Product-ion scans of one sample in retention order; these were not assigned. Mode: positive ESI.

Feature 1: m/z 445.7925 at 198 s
133.086 46
177.112 13
210.112 8
276.152 9
428.261 41
428.760 16
436.775 100
437.233 22
437.276 56
437.776 15
439.250 72
439.752 24
440.253 17
445.788 33

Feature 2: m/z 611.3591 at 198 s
133.085 32
239.148 9
287.145 11
327.198 10
331.175 9
349.179 9
393.210 13
600.333 39
600.833 34
601.334 18
608.318 34
608.844 100
609.345 66
609.847 31

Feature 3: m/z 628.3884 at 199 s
133.084 18
261.127 9
305.157 8
349.179 9
393.210 9
437.234 13
481.263 16
619.870 31
620.369 20
620.872 16
622.344 29
622.850 29
623.354 9
628.384 100

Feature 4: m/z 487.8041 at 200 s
133.085 21
177.112 17
274.136 8
437.234 14
470.271 9
470.773 14
478.783 100
479.288 32
479.786 12
480.282 9
481.261 76
481.763 25
482.265 10
487.800 42

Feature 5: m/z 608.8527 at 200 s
133.084 16
393.206 9
437.234 9
481.260 6
589.346 8
597.855 30
598.356 19
598.859 9
600.334 37
600.837 25
601.337 6
606.368 48
606.870 42
608.846 100

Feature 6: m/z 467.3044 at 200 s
133.086 19
177.112 23
254.140 11
450.271 23
450.775 16
458.785 100
459.248 19
459.288 43
459.749 8
459.788 12
461.263 61
461.766 30
462.264 9
467.300 77

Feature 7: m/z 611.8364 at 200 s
133.085 21
239.146 7
349.179 9
393.209 11
437.236 10
481.261 13
600.334 39
600.837 25
601.335 9
608.317 12
608.845 85
609.348 63
609.849 39
611.845 100

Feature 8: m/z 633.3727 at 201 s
133.085 20
177.111 9
261.129 6
283.174 12
331.173 7
437.233 8
481.260 5
622.348 28
622.848 18
623.346 10
630.328 30
630.857 100
631.360 68
631.861 29

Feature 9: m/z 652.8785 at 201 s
133.085 11
177.112 6
261.129 9
393.207 13
437.231 9
481.258 7
641.878 18
642.384 15
642.886 7
644.358 20
644.859 14
650.394 38
650.896 30
652.870 100

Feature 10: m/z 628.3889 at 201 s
133.085 22
199.095 8
305.158 8
349.182 11
393.208 10
437.235 9
481.260 8
619.867 46
620.369 28
620.871 9
622.347 40
622.849 28
623.355 10
628.382 100

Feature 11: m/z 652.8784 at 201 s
133.084 16
331.170 8
349.182 7
437.231 10
481.261 8
525.290 10
641.882 18
642.380 9
642.887 10
644.362 24
644.862 12
650.394 42
650.898 39
652.871 100

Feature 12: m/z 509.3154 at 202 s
99.043 7
133.084 15
177.113 8
393.209 6
479.245 6
481.263 7
492.281 8
500.797 79
501.297 47
501.801 11
503.275 70
503.775 38
504.275 6
509.310 100

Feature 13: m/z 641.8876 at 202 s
113.058 7
133.085 13
393.204 12
437.231 8
481.262 10
631.337 8
633.364 15
633.874 9
638.317 10
638.842 13
639.340 12
639.832 7
640.346 9
641.881 100

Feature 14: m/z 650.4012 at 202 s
133.085 33
217.105 9
239.146 9
283.170 10
349.181 11
437.233 19
438.236 9
481.259 20
641.882 46
642.381 21
642.886 20
644.359 39
644.859 17
650.394 100

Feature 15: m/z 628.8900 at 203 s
133.084 47
261.130 21
305.157 25
349.185 22
393.208 34
437.236 28
481.258 25
611.353 22
619.867 72
620.370 58
620.872 26
622.346 73
622.847 51
628.885 100

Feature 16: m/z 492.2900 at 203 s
133.084 37
177.111 19
221.136 11
243.142 11
480.798 51
481.258 10
481.303 29
483.278 75
483.780 35
484.278 16
489.313 34
489.815 44
490.312 13
492.291 100

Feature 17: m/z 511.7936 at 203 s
133.086 17
177.112 14
347.181 10
350.185 10
480.802 13
500.798 40
501.294 22
503.271 39
503.777 33
504.274 11
504.780 10
509.312 64
509.808 23
511.787 100

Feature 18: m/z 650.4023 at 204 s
133.085 13
261.131 5
305.156 6
349.181 6
393.209 7
437.233 9
481.264 5
633.368 5
641.882 28
642.385 16
642.885 8
644.360 21
644.862 12
650.396 100

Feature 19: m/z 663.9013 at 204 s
133.084 14
393.210 5
481.258 11
525.289 6
652.350 6
655.380 17
655.896 10
660.330 8
660.848 10
661.342 8
661.851 6
661.861 6
662.367 6
663.896 100

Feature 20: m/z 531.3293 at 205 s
111.040 13
133.086 15
393.207 14
394.203 13
442.886 10
514.286 11
522.813 48
523.314 38
523.811 19
523.969 19
525.287 50
525.790 30
526.297 15
531.325 100

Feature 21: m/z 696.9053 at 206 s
133.086 22
283.174 7
305.155 7
327.200 6
437.235 7
481.261 10
525.289 8
685.908 16
686.414 9
688.391 11
688.887 6
694.422 47
694.924 34
696.898 100

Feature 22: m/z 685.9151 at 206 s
133.085 21
177.112 6
349.180 7
393.207 6
481.262 9
525.290 5
677.399 7
677.895 7
682.343 12
682.868 14
683.359 9
683.879 10
684.349 8
685.908 100

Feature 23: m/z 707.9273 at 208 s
133.085 19
177.111 9
287.145 7
393.207 6
481.258 6
696.366 7
696.868 6
699.408 8
699.907 6
704.351 9
704.885 12
705.376 24
705.888 11
707.919 100

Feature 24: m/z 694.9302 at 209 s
133.085 57
177.111 23
305.158 14
349.181 13
393.206 14
437.234 11
481.261 23
525.287 17
569.314 13
685.911 26
686.408 28
688.390 28
688.889 11
694.925 100

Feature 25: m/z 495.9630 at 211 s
133.085 100
177.111 49
239.150 22
265.161 20
283.173 23
327.198 36
371.229 25
459.278 23
486.958 34
487.292 23
488.947 29
489.277 28
493.928 48
494.279 53

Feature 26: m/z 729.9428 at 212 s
133.084 17
177.110 6
221.139 3
239.149 3
305.155 3
331.173 4
393.208 3
437.234 3
481.260 3
525.287 3
569.312 3
721.422 5
721.926 5
729.936 100

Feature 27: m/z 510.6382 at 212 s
111.045 25
133.085 100
177.111 75
221.138 35
265.165 27
283.173 46
327.199 68
371.226 56
415.254 44
419.227 25
459.275 33
495.959 25
503.294 55
508.957 42

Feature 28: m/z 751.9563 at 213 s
133.085 18
177.110 8
239.146 2
243.122 2
261.129 2
349.181 4
393.208 3
437.234 5
481.259 3
525.288 4
569.315 2
743.429 6
744.436 2
751.949 100

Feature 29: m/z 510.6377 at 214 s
133.085 100
177.111 51
327.200 36
393.210 28
415.249 25
437.237 41
459.278 24
496.293 27
501.967 56
502.302 27
503.286 70
507.976 24
508.605 36
508.958 74

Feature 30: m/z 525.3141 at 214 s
133.085 100
177.111 43
221.136 37
239.147 35
283.172 36
371.227 26
516.311 37
516.973 31
517.959 69
518.296 37
521.987 57
522.321 27
523.280 38
523.634 85

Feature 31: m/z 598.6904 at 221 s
133.085 52
177.109 29
283.174 16
327.200 23
371.226 15
415.250 15
569.321 14
589.689 16
595.361 26
595.698 21
596.025 14
596.655 28
597.011 42
598.686 100

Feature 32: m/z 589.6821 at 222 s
133.085 22
177.110 20
437.234 24
481.262 15
525.287 29
569.314 24
582.336 38
582.669 50
583.003 21
584.002 19
584.337 23
586.361 28
588.009 46
589.679 100

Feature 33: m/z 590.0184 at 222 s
133.085 41
283.171 19
349.180 16
481.262 22
525.288 23
582.335 43
582.670 34
584.001 23
584.340 27
584.672 18
586.693 17
588.012 38
588.343 41
590.019 100

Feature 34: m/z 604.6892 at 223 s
133.085 33
177.111 17
437.234 24
525.286 30
569.317 23
595.696 16
597.014 33
597.348 46
597.675 16
598.680 21
599.010 24
602.688 96
603.027 67
604.689 100

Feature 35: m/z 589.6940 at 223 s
133.085 100
177.109 42
199.089 28
371.225 43
393.203 27
451.957 29
459.279 30
525.286 39
569.318 41
582.335 34
584.335 45
584.682 34
586.344 29
588.017 50

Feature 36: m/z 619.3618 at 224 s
133.084 54
177.109 27
481.261 31
525.289 33
569.311 25
611.685 60
612.022 43
612.352 23
613.346 59
613.684 23
616.057 23
617.359 100
617.696 76
619.361 95

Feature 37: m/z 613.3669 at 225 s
133.085 41
177.110 32
239.148 13
265.161 23
283.170 15
327.201 13
481.265 14
610.035 15
610.105 13
610.369 12
611.335 23
611.591 12
611.687 26
613.361 100

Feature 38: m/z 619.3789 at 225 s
95.049 29
133.085 100
289.157 30
327.202 29
349.182 60
393.215 34
525.286 54
569.313 39
611.684 39
612.022 39
613.346 41
613.687 32
617.369 53
617.696 87

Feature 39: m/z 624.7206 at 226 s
133.084 100
209.081 58
283.170 32
349.182 35
437.225 29
525.294 37
613.345 29
619.039 44
621.015 65
621.068 33
621.108 32
621.690 62
622.339 38
624.714 90

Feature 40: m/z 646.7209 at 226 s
133.083 31
393.201 35
437.237 32
525.288 34
613.341 32
639.380 58
641.035 40
641.374 29
642.693 40
643.034 32
643.355 37
643.706 31
645.063 43
646.713 100

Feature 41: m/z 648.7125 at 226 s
133.085 22
177.111 28
221.138 21
345.099 20
437.235 22
525.285 22
569.310 24
641.033 35
641.703 37
642.682 20
645.395 25
646.716 80
647.050 100
648.708 56

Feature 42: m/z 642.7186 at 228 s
133.085 56
177.110 35
437.234 21
481.258 19
503.297 20
569.297 17
639.716 26
639.867 17
640.060 21
640.115 19
640.381 21
641.038 24
641.102 18
642.710 100

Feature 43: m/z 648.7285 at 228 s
99.044 45
131.084 42
133.086 98
437.221 47
569.311 66
641.036 52
641.371 50
643.060 53
644.853 53
645.352 47
646.365 43
646.713 67
647.040 100
647.134 59

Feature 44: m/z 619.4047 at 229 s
109.029 11
133.085 39
134.091 12
155.071 16
177.113 29
181.085 16
195.124 11
196.117 21
310.201 100
311.198 17
351.209 22
352.212 14
354.226 13
371.225 14

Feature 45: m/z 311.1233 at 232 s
105.032 13
107.083 11
179.003 29
197.010 21
211.172 11
214.073 12
215.019 12
223.080 100
232.085 20
269.065 12
293.211 13
309.116 15
309.164 12
311.122 69

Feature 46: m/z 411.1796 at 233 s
119.091 4
121.102 4
195.099 4
203.126 4
217.083 100
218.085 13
223.075 4
225.073 5
254.126 4
263.165 5
311.117 6
335.221 4
375.272 4
409.242 5

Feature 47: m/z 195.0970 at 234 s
105.032 100
105.071 5
106.038 17
111.079 5
119.082 7
123.042 15
130.062 5
135.118 5
139.045 8
147.068 7
152.099 6
159.119 5
169.967 5
177.096 6

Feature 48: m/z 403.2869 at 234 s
105.074 11
159.104 9
161.091 10
224.201 21
228.134 9
233.140 9
242.208 25
242.244 9
245.144 10
249.112 12
252.195 15
269.136 10
270.204 100
271.208 11

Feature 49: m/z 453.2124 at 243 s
111.043 14
121.037 5
155.071 16
183.801 6
189.054 8
217.108 5
259.072 7
267.150 5
433.207 100
434.211 34
435.211 15
436.203 5
451.261 13
453.211 21

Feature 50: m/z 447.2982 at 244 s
111.043 11
113.059 4
127.075 4
155.069 13
389.180 4
433.205 100
434.211 8

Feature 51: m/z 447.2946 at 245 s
107.051 9
111.042 12
127.078 8
155.069 12
227.123 21
243.118 10
393.266 9
413.218 28
414.203 15
427.199 13
431.196 16
433.204 100
445.263 9
447.291 27

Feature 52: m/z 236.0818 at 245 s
105.033 26
117.090 10
163.075 100

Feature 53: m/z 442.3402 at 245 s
117.088 55
124.083 62
143.111 52
157.040 52
200.172 67
215.125 100
258.103 55
300.087 57
351.201 60
389.266 55
391.235 55
410.235 55
423.224 62
440.260 67

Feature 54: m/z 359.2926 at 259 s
105.033 8
151.104 5
163.074 13
164.079 5
169.084 4
266.186 4
271.237 5
280.224 6
298.238 37
319.100 4
325.195 4
339.218 5
342.257 11
359.289 100

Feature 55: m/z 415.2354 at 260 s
107.082 13
109.069 8
109.102 8
125.096 8
171.100 20
189.114 12
213.111 8
227.125 16
231.162 7
235.083 7
378.273 7
397.222 15
412.300 8
415.232 100

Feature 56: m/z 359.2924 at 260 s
101.057 12
105.031 38
125.092 10
151.146 16
163.073 49
249.266 10
256.227 14
298.236 45
299.235 10
313.194 12
340.219 12
357.203 14
357.293 12
359.289 100

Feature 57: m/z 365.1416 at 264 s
106.040 59
125.095 51
156.097 90
178.137 63
183.099 54
191.071 54
233.153 51
235.087 51
249.146 61
253.148 61
254.060 56
314.134 59
329.176 81
363.210 100

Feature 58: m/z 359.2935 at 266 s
105.030 10
134.078 10
163.073 61
164.080 12
226.214 100
227.218 21
252.227 21
270.244 35
271.241 12
280.228 14
298.236 72
299.241 11
341.279 12
342.266 14

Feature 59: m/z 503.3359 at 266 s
152.067 7
206.100 9
224.235 10
232.121 7
233.175 7
251.118 7
265.139 10
280.226 31
281.226 9
298.237 15
471.258 9
483.348 8
501.299 11
503.330 100

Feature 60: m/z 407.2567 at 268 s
92.055 82
107.047 79
111.079 82
119.015 70
121.096 73
134.012 76
136.988 73
157.122 67
163.094 79
218.115 85
229.144 100
390.249 91
405.186 76
405.223 82

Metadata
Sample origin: Homo sapiens
MS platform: maXis
Preparation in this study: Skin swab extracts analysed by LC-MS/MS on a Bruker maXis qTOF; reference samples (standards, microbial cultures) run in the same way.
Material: skin swab
Project: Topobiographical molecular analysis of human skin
